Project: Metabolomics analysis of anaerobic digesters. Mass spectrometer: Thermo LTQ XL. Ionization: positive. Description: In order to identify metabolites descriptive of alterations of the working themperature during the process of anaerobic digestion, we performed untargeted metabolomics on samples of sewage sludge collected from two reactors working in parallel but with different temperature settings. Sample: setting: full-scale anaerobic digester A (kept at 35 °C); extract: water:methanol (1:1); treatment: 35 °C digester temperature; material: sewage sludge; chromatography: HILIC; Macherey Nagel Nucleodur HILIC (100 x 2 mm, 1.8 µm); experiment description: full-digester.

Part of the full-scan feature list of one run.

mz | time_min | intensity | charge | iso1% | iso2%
195.122 | 5.22 | 1.1e4 | - | - | -
242.284 | 5.22 | 7.9e3 | - | - | -
266.088 | 5.25 | 7.9e3 | - | - | -
161.091 | 5.27 | 2.8e4 | - | - | -
286.119 | 5.27 | 1.6e4 | - | - | -
267.171 | 5.27 | 1.1e4 | - | - | -
372.036 | 5.27 | 1.1e4 | - | - | -
307.043 | 5.29 | 4.1e4 | - | - | -
554.194 | 5.29 | 1.4e4 | - | - | -
168.068 | 5.29 | 1.0e4 | - | - | -
60.044 | 5.30 | 3.4e5 | - | - | -
69.044 | 5.30 | 2.8e5 | - | - | -
164.110 | 5.33 | 2.7e5 | - | - | -
59.060 | 5.33 | 2.3e5 | - | - | -
286.107 | 5.33 | 1.7e4 | - | - | -
113.071 | 5.35 | 1.4e4 | - | - | -
141.065 | 5.36 | 1.4e4 | - | - | -
284.098 | 5.38 | 1.1e4 | - | - | -
59.060 | 5.39 | 2.8e5 | - | - | -
175.107 | 5.39 | 1.4e4 | - | - | -
496.420 | 5.41 | 1.1e4 | - | - | -
570.456 | 5.41 | 9.5e3 | - | - | -
69.044 | 5.42 | 3.4e5 | - | - | -
526.430 | 5.42 | 1.2e4 | - | - | -
165.109 | 5.44 | 1.0e4 | - | - | -
111.066 | 5.46 | 4.9e4 | - | - | -
143.081 | 5.46 | 2.0e4 | - | - | -
268.098 | 5.46 | 2.0e4 | - | - | -
406.202 | 5.46 | 1.4e4 | - | - | -
394.352 | 5.46 | 1.3e4 | - | - | -
105.042 | 5.46 | 1.1e4 | - | - | -
228.195 | 5.46 | 1.1e4 | - | - | -
270.083 | 5.46 | 1.1e4 | - | - | -
166.097 | 5.46 | 9.5e3 | - | - | -
512.414 | 5.46 | 9.4e3 | - | - | -
66.149 | 5.46 | 9.2e3 | - | - | -
205.874 | 5.46 | 8.9e3 | - | - | -
277.128 | 5.46 | 8.1e3 | - | - | -
60.044 | 5.47 | 3.3e5 | - | - | -
69.044 | 5.47 | 3.2e5 | 1 | 2 | -
64.015 | 5.47 | 1.2e4 | - | - | -
64.016 | 5.47 | 8.7e3 | - | - | -
114.091 | 5.49 | 1.8e4 | - | - | -
79.990 | 5.49 | 1.3e4 | - | - | -
380.191 | 5.49 | 1.1e4 | - | - | -
99.055 | 5.49 | 1.1e4 | - | - | -
289.112 | 5.49 | 8.8e3 | - | - | -
199.188 | 5.49 | 8.5e3 | - | - | -
556.440 | 5.49 | 8.0e3 | - | - | -
59.060 | 5.50 | 2.7e5 | - | - | -
269.106 | 5.50 | 9.2e3 | - | - | -
129.065 | 5.52 | 1.4e4 | - | - | -
69.044 | 5.53 | 3.3e5 | 1 | 2 | -
268.096 | 5.53 | 1.6e4 | - | - | -
363.164 | 5.53 | 8.8e3 | - | - | -
370.295 | 5.56 | 3.9e4 | - | - | -
288.117 | 5.56 | 1.3e4 | - | - | -
59.060 | 5.58 | 2.9e5 | - | - | -
171.149 | 5.58 | 8.2e4 | - | - | -
95.024 | 5.59 | 8.0e3 | - | - | -
388.254 | 5.62 | 8.0e4 | - | - | -
83.060 | 5.62 | 3.9e4 | - | - | -
251.077 | 5.64 | 1.8e4 | - | - | -
368.028 | 5.64 | 1.5e4 | - | - | -
89.079 | 5.64 | 1.0e4 | - | - | -
288.116 | 5.64 | 9.9e3 | - | - | -
325.072 | 5.64 | 9.7e3 | - | - | -
409.183 | 5.65 | 1.4e4 | - | - | -
59.060 | 5.67 | 3.1e5 | - | - | -
414.321 | 5.67 | 2.7e4 | - | - | -
166.072 | 5.67 | 1.1e4 | - | - | -
397.294 | 5.69 | 9.7e3 | - | - | -
137.047 | 5.69 | 9.1e3 | - | - | -
60.044 | 5.70 | 3.4e5 | 1 | 1 | -
59.060 | 5.72 | 3.6e5 | 1 | 1 | -
69.044 | 5.73 | 3.4e5 | - | - | -
182.948 | 5.73 | 2.7e4 | - | - | -
263.009 | 5.73 | 1.3e4 | - | - | -
389.257 | 5.75 | 1.6e4 | - | - | -
163.017 | 5.76 | 2.0e4 | - | - | -
286.106 | 5.76 | 1.7e4 | - | - | -
165.109 | 5.76 | 1.2e4 | - | - | -
137.045 | 5.78 | 2.1e5 | - | - | -
286.122 | 5.78 | 1.4e4 | - | - | -
113.045 | 5.78 | 9.8e3 | - | - | -
81.044 | 5.79 | 9.4e3 | - | - | -
286.101 | 5.81 | 1.0e4 | - | - | -
284.221 | 5.81 | 8.1e3 | - | - | -
144.982 | 5.82 | 1.8e5 | - | - | -
177.032 | 5.82 | 7.2e4 | - | - | -
286.107 | 5.84 | 2.7e4 | - | - | -
251.069 | 5.84 | 2.2e4 | - | - | -
468.388 | 5.84 | 9.2e3 | - | - | -
127.086 | 5.84 | 9.0e3 | - | - | -
205.118 | 5.85 | 1.4e4 | - | - | -
371.298 | 5.85 | 1.1e4 | - | - | -
259.107 | 5.85 | 8.6e3 | - | - | -
269.080 | 5.87 | 7.0e4 | - | - | -
288.117 | 5.87 | 1.3e4 | - | - | -
328.321 | 5.87 | 1.1e4 | - | - | -
69.044 | 5.88 | 3.4e5 | - | - | -
112.050 | 5.88 | 1.1e5 | - | - | -
268.097 | 5.88 | 2.1e4 | - | - | -
145.097 | 5.88 | 2.0e4 | - | - | -
307.036 | 5.88 | 1.1e4 | - | - | -
571.218 | 5.88 | 9.1e3 | - | - | -
239.106 | 5.88 | 8.3e3 | - | - | -
244.191 | 5.88 | 8.0e3 | - | - | -
81.987 | 5.90 | 4.9e4 | - | - | -
274.267 | 5.90 | 9.1e3 | - | - | -
386.238 | 5.93 | 3.7e4 | - | - | -
59.060 | 5.94 | 3.3e5 | - | - | -
112.050 | 5.94 | 2.1e5 | - | - | -
288.110 | 5.94 | 9.4e4 | 1 | 12 | -
274.279 | 5.94 | 1.7e4 | - | - | -
326.066 | 5.94 | 1.6e4 | - | - | -
200.902 | 5.94 | 1.3e4 | - | - | -
455.349 | 5.94 | 1.2e4 | - | - | -
553.210 | 5.96 | 1.3e4 | - | - | -
127.086 | 5.96 | 9.1e3 | - | - | -
60.044 | 5.97 | 3.2e5 | - | - | -
287.117 | 5.97 | 1.7e5 | - | - | -
286.121 | 5.97 | 2.1e4 | - | - | -
326.068 | 5.97 | 1.1e4 | - | - | -
193.143 | 5.97 | 9.9e3 | - | - | -
182.948 | 5.99 | 2.2e4 | - | - | -
166.974 | 5.99 | 1.8e4 | - | - | -
276.280 | 5.99 | 1.5e4 | - | - | -
407.167 | 5.99 | 9.8e3 | - | - | -
158.153 | 5.99 | 9.2e3 | - | - | -
206.024 | 6.00 | 1.7e4 | - | - | -
325.073 | 6.00 | 1.4e4 | - | - | -
198.922 | 6.00 | 1.3e4 | - | - | -
149.022 | 6.00 | 1.3e4 | - | - | -
502.372 | 6.02 | 1.2e4 | - | - | -
277.960 | 6.02 | 1.2e4 | - | - | -
358.367 | 6.02 | 8.2e3 | - | - | -
74.096 | 6.03 | 6.9e4 | - | - | -
302.305 | 6.03 | 2.7e4 | - | - | -
105.042 | 6.03 | 1.8e4 | - | - | -
80.993 | 6.03 | 1.2e4 | - | - | -
145.985 | 6.03 | 9.9e3 | - | - | -
69.044 | 6.05 | 3.6e5 | - | - | -
404.248 | 6.05 | 3.2e4 | 1 | 21 | -
364.091 | 6.05 | 1.3e4 | - | - | -
350.290 | 6.05 | 1.1e4 | - | - | -
223.038 | 6.05 | 1.0e4 | - | - | -
274.266 | 6.06 | 1.6e4 | - | - | -
286.123 | 6.06 | 1.6e4 | - | - | -
553.209 | 6.06 | 1.4e4 | - | - | -
99.055 | 6.06 | 1.1e4 | - | - | -
571.220 | 6.06 | 1.1e4 | - | - | -
200.023 | 6.06 | 9.5e3 | - | - | -
103.955 | 6.06 | 8.8e3 | - | - | -
269.107 | 6.06 | 8.7e3 | - | - | -
275.277 | 6.08 | 3.1e5 | - | - | -
144.982 | 6.08 | 2.7e5 | - | - | -
146.980 | 6.08 | 8.5e4 | - | - | -
515.243 | 6.08 | 3.9e4 | 1 | 30 | -
96.921 | 6.08 | 1.2e4 | - | - | -
333.263 | 6.08 | 1.1e4 | - | - | -
60.044 | 6.09 | 3.0e5 | - | - | -
104.992 | 6.09 | 1.1e4 | - | - | -
69.044 | 6.11 | 3.3e5 | - | - | -
274.260 | 6.11 | 8.0e3 | - | - | -
269.106 | 6.12 | 1.4e4 | - | - | -
181.028 | 6.14 | 2.0e4 | - | - | -
274.280 | 6.14 | 2.0e4 | - | - | -
111.066 | 6.14 | 1.5e4 | - | - | -
96.921 | 6.14 | 1.3e4 | - | - | -
140.001 | 6.16 | 1.4e4 | - | - | -
69.044 | 6.17 | 3.1e5 | - | - | -
165.109 | 6.17 | 3.7e4 | - | - | -
513.203 | 6.19 | 1.5e4 | - | - | -
235.913 | 6.19 | 1.1e4 | - | - | -
330.336 | 6.19 | 9.6e3 | - | - | -
88.075 | 6.20 | 3.0e5 | 1 | 2 | -
277.128 | 6.20 | 8.2e3 | - | - | -
152.056 | 6.22 | 2.8e5 | - | - | -
165.109 | 6.22 | 3.5e4 | - | - | -
113.071 | 6.22 | 2.9e4 | - | - | -
260.933 | 6.22 | 1.9e4 | - | - | -
370.331 | 6.23 | 1.7e4 | - | - | -
294.154 | 6.23 | 1.3e4 | - | - | -
95.024 | 6.23 | 8.0e3 | - | - | -
315.084 | 6.25 | 1.4e4 | - | - | -
413.287 | 6.25 | 1.0e4 | - | - | -
300.201 | 6.25 | 8.9e3 | - | - | -
112.895 | 6.26 | 1.8e4 | - | - | -
274.282 | 6.26 | 8.4e3 | - | - | -
432.280 | 6.28 | 8.5e4 | 1 | 28 | -
120.966 | 6.28 | 2.5e4 | - | - | -
408.332 | 6.28 | 1.5e4 | - | - | -
437.235 | 6.28 | 9.7e3 | - | - | -
179.972 | 6.31 | 1.1e4 | - | - | -
138.091 | 6.31 | 1.1e4 | - | - | -
79.029 | 6.31 | 1.0e4 | - | - | -
233.914 | 6.31 | 8.4e3 | - | - | -
453.209 | 6.34 | 2.0e4 | - | - | -
88.075 | 6.35 | 2.3e5 | - | - | -
104.992 | 6.35 | 5.2e4 | - | - | -
318.300 | 6.35 | 5.0e4 | 1 | 19 | -
339.141 | 6.37 | 3.5e4 | - | - | -
60.044 | 6.38 | 2.4e5 | - | - | -
96.922 | 6.38 | 1.5e4 | - | - | -
364.305 | 6.40 | 1.3e4 | - | - | -
112.896 | 6.43 | 1.2e4 | - | - | -
343.215 | 6.43 | 1.1e4 | - | - | -
136.061 | 6.43 | 8.5e3 | - | - | -
448.275 | 6.44 | 3.4e4 | 1 | 22 | -
124.086 | 6.44 | 1.9e4 | - | - | -
246.242 | 6.44 | 1.5e4 | - | - | -
136.940 | 6.44 | 1.2e4 | - | - | -
229.101 | 6.46 | 3.6e4 | - | - | -
430.264 | 6.46 | 2.7e4 | - | - | -
105.042 | 6.46 | 9.0e3 | - | - | -
274.281 | 6.46 | 8.8e3 | - | - | -
152.959 | 6.46 | 8.1e3 | - | - | -
286.150 | 6.47 | 2.5e4 | - | - | -
379.147 | 6.47 | 1.1e4 | - | - | -
344.228 | 6.47 | 9.5e3 | - | - | -
455.188 | 6.49 | 2.1e5 | 1 | 18 | 2
266.053 | 6.49 | 2.5e4 | - | - | -
451.193 | 6.49 | 1.1e4 | - | - | -
274.266 | 6.49 | 8.2e3 | - | - | -
60.044 | 6.50 | 2.4e5 | - | - | -
469.204 | 6.50 | 1.2e4 | - | - | -
254.175 | 6.53 | 6.0e4 | 1 | 15 | -
495.193 | 6.53 | 1.4e4 | - | - | -
453.327 | 6.55 | 1.4e4 | - | - | -
331.009 | 6.55 | 1.2e4 | - | - | -
60.044 | 6.56 | 2.8e5 | - | - | -
101.071 | 6.56 | 1.1e5 | - | - | -
165.109 | 6.56 | 4.3e4 | - | - | -
498.400 | 6.56 | 9.3e3 | - | - | -
419.276 | 6.56 | 9.0e3 | - | - | -
471.182 | 6.59 | 3.9e4 | 1 | 21 | -
455.349 | 6.59 | 2.6e4 | - | - | -
306.059 | 6.62 | 4.3e4 | - | - | -
511.395 | 6.64 | 1.5e5 | 1 | 26 | -
131.162 | 6.64 | 8.1e3 | - | - | -
268.104 | 6.65 | 2.2e5 | 1 | 9 | -
360.222 | 6.65 | 5.5e4 | - | - | -
165.109 | 6.65 | 4.7e4 | - | - | -
381.152 | 6.65 | 3.2e4 | - | - | -
290.085 | 6.65 | 1.3e4 | - | - | -
476.306 | 6.67 | 1.1e5 | 1 | 21 | -
190.012 | 6.67 | 1.1e4 | - | - | -
459.351 | 6.67 | 1.0e4 | - | - | -
497.235 | 6.68 | 3.2e4 | 1 | 30 | -
493.297 | 6.68 | 2.4e4 | 1 | 34 | -
453.333 | 6.68 | 1.4e4 | - | - | -
60.044 | 6.70 | 2.9e5 | - | - | -
342.212 | 6.70 | 8.2e4 | - | - | -
114.091 | 6.70 | 2.0e4 | - | - | -
326.378 | 6.70 | 1.7e4 | - | - | -
326.157 | 6.70 | 1.5e4 | - | - | -
178.125 | 6.70 | 1.1e4 | - | - | -
408.331 | 6.70 | 9.9e3 | - | - | -
347.167 | 6.70 | 8.3e3 | - | - | -
325.072 | 6.70 | 7.9e3 | - | - | -
363.141 | 6.71 | 2.6e4 | - | - | -
365.178 | 6.71 | 1.9e4 | - | - | -
408.209 | 6.71 | 9.0e3 | - | - | -
302.269 | 6.73 | 2.5e4 | - | - | -
487.177 | 6.73 | 2.1e4 | - | - | -
529.198 | 6.73 | 1.6e4 | - | - | -
83.060 | 6.73 | 1.3e4 | - | - | -
481.260 | 6.74 | 1.1e4 | - | - | -
112.896 | 6.74 | 9.2e3 | - | - | -
60.044 | 6.76 | 3.0e5 | - | - | -
244.092 | 6.76 | 2.1e5 | 1 | 7 | -
165.109 | 6.76 | 6.5e4 | - | - | -
474.290 | 6.76 | 2.9e4 | - | - | -
521.335 | 6.76 | 2.1e4 | - | - | -
282.048 | 6.76 | 1.6e4 | - | - | -
325.072 | 6.76 | 1.1e4 | - | - | -
326.067 | 6.76 | 1.0e4 | - | - | -
355.136 | 6.76 | 1.0e4 | - | - | -
391.284 | 6.76 | 9.2e3 | - | - | -
276.280 | 6.76 | 8.4e3 | - | - | -
406.202 | 6.77 | 1.7e5 | - | - | -
164.106 | 6.77 | 2.7e4 | - | - | -
344.167 | 6.77 | 1.9e4 | - | - | -
274.237 | 6.77 | 1.4e4 | - | - | -
495.219 | 6.77 | 1.3e4 | - | - | -
302.146 | 6.77 | 1.0e4 | - | - | -
111.066 | 6.79 | 3.8e4 | - | - | -
513.230 | 6.79 | 1.4e4 | - | - | -
359.371 | 6.80 | 1.0e4 | - | - | -
165.109 | 6.82 | 6.5e4 | - | - | -
407.206 | 6.82 | 5.0e4 | - | - | -
286.107 | 6.82 | 9.6e3 | - | - | -
60.044 | 6.83 | 3.1e5 | - | - | -
304.299 | 6.83 | 5.1e4 | 1 | 32 | -
164.106 | 6.83 | 1.7e4 | - | - | -
343.215 | 6.83 | 1.4e4 | - | - | -
131.162 | 6.83 | 8.8e3 | - | - | -
300.289 | 6.85 | 1.1e5 | 1 | 21 | -
358.342 | 6.85 | 2.9e4 | - | - | -
274.339 | 6.85 | 2.0e4 | - | - | -
274.208 | 6.85 | 2.0e4 | - | - | -
274.256 | 6.85 | 1.9e4 | - | - | -
502.372 | 6.85 | 1.3e4 | - | - | -
274.238 | 6.86 | 1.9e4 | - | - | -
274.248 | 6.86 | 1.7e4 | - | - | -
223.074 | 6.86 | 1.3e4 | - | - | -
274.285 | 6.88 | 5.2e4 | - | - | -
274.262 | 6.88 | 4.4e4 | - | - | -
275.271 | 6.88 | 2.7e4 | - | - | -
274.142 | 6.88 | 2.3e4 | - | - | -
274.300 | 6.88 | 1.8e4 | - | - | -
112.888 | 6.88 | 1.3e4 | - | - | -
274.263 | 6.89 | 6.2e4 | - | - | -
286.273 | 6.89 | 5.4e4 | - | - | -
274.295 | 6.89 | 2.9e4 | - | - | -
112.624 | 6.89 | 8.2e3 | - | - | -
274.279 | 6.91 | 1.2e5 | 1 | 16 | -
212.118 | 6.91 | 1.4e4 | - | - | -
251.070 | 6.91 | 8.0e3 | - | - | -
614.447 | 6.92 | 3.2e4 | 2 | 106 | -
643.468 | 6.92 | 2.6e4 | 2 | 89 | -
268.097 | 6.92 | 2.3e4 | - | - | -
672.489 | 6.92 | 1.7e4 | 2 | 68 | -
288.117 | 6.92 | 1.2e4 | - | - | -
262.237 | 6.92 | 1.1e4 | - | - | -
242.284 | 6.94 | 2.8e5 | 1 | 13 | -
272.258 | 6.94 | 1.4e5 | 1 | 13 | 49
330.311 | 6.94 | 2.7e4 | - | - | -
701.509 | 6.94 | 1.6e4 | 2 | 60 | -
525.287 | 6.94 | 1.2e4 | - | - | -
284.098 | 6.95 | 1.5e5 | - | - | -
556.405 | 6.95 | 5.4e4 | 2 | 58 | -
316.296 | 6.95 | 2.3e4 | - | - | -
194.688 | 6.95 | 8.7e3 | - | - | -
258.242 | 6.97 | 2.8e5 | 1 | 12 | -
520.331 | 6.97 | 9.3e4 | - | - | -
585.425 | 6.97 | 4.8e4 | 2 | 45 | -
274.290 | 6.97 | 2.9e4 | - | - | -
527.885 | 6.97 | 2.7e4 | - | - | -
356.352 | 6.97 | 2.2e4 | - | - | -
274.304 | 6.97 | 1.7e4 | - | - | -
615.450 | 6.97 | 1.2e4 | - | - | -
537.848 | 6.97 | 9.7e3 | - | - | -
275.271 | 6.98 | 3.5e4 | - | - | -
541.261 | 6.98 | 3.1e4 | - | - | -
274.307 | 6.98 | 1.3e4 | - | - | -
102.074 | 6.98 | 9.0e3 | - | - | -
60.044 | 7.00 | 3.3e5 | - | - | -
498.363 | 7.00 | 3.0e4 | - | - | -
276.277 | 7.00 | 2.1e4 | - | - | -
285.102 | 7.01 | 1.9e4 | - | - | -
260.258 | 7.01 | 8.7e3 | - | - | -
502.372 | 7.01 | 8.6e3 | - | - | -
104.992 | 7.01 | 8.2e3 | - | - | -
81.044 | 7.01 | 7.9e3 | - | - | -
527.383 | 7.03 | 4.0e4 | 1 | 38 | -
330.336 | 7.03 | 3.8e4 | - | - | -
518.316 | 7.03 | 2.9e4 | - | - | -
368.425 | 7.03 | 1.8e4 | - | - | -
256.257 | 7.03 | 1.2e4 | - | - | -
171.143 | 7.03 | 8.7e3 | - | - | -
498.864 | 7.04 | 1.7e4 | - | - | -
165.109 | 7.06 | 7.1e4 | - | - | -
322.054 | 7.06 | 3.6e4 | - | - | -
113.071 | 7.06 | 1.2e4 | - | - | -
419.276 | 7.06 | 9.6e3 | - | - | -
246.242 | 7.07 | 1.2e5 | 1 | 13 | -
118.086 | 7.07 | 5.3e4 | - | - | -
328.321 | 7.07 | 2.5e4 | - | - | -
358.367 | 7.07 | 2.4e4 | - | - | -
176.139 | 7.07 | 2.0e4 | - | - | -
56.049 | 7.07 | 1.0e4 | - | - | -
306.081 | 7.07 | 9.2e3 | - | - | -
258.279 | 7.10 | 3.1e4 | - | - | -
372.347 | 7.10 | 2.8e4 | - | - | -
83.060 | 7.10 | 1.8e4 | - | - | -
520.375 | 7.10 | 1.5e4 | - | - | -
316.320 | 7.10 | 8.4e3 | - | - | -
302.305 | 7.12 | 7.1e4 | - | - | -
390.357 | 7.12 | 2.1e4 | - | - | -
549.396 | 7.12 | 1.6e4 | 2 | 60 | -
262.201 | 7.12 | 1.4e4 | - | - | -
260.222 | 7.12 | 1.4e4 | - | - | -
557.256 | 7.12 | 1.3e4 | - | - | -
371.265 | 7.12 | 1.2e4 | - | - | -
429.317 | 7.12 | 9.6e3 | - | - | -
164.103 | 7.12 | 8.1e3 | - | - | -
165.109 | 7.13 | 9.0e4 | 1 | 11 | -
370.331 | 7.13 | 4.1e4 | - | - | -
536.326 | 7.13 | 3.6e4 | - | - | -
491.355 | 7.13 | 1.4e4 | - | - | -
178.125 | 7.13 | 1.3e4 | - | - | -
455.348 | 7.13 | 1.3e4 | - | - | -
81.044 | 7.13 | 1.1e4 | - | - | -
578.417 | 7.13 | 1.0e4 | - | - | -
124.095 | 7.13 | 9.6e3 | - | - | -
158.153 | 7.13 | 9.3e3 | - | - | -
346.331 | 7.13 | 8.6e3 | - | - | -
127.086 | 7.13 | 8.3e3 | - | - | -
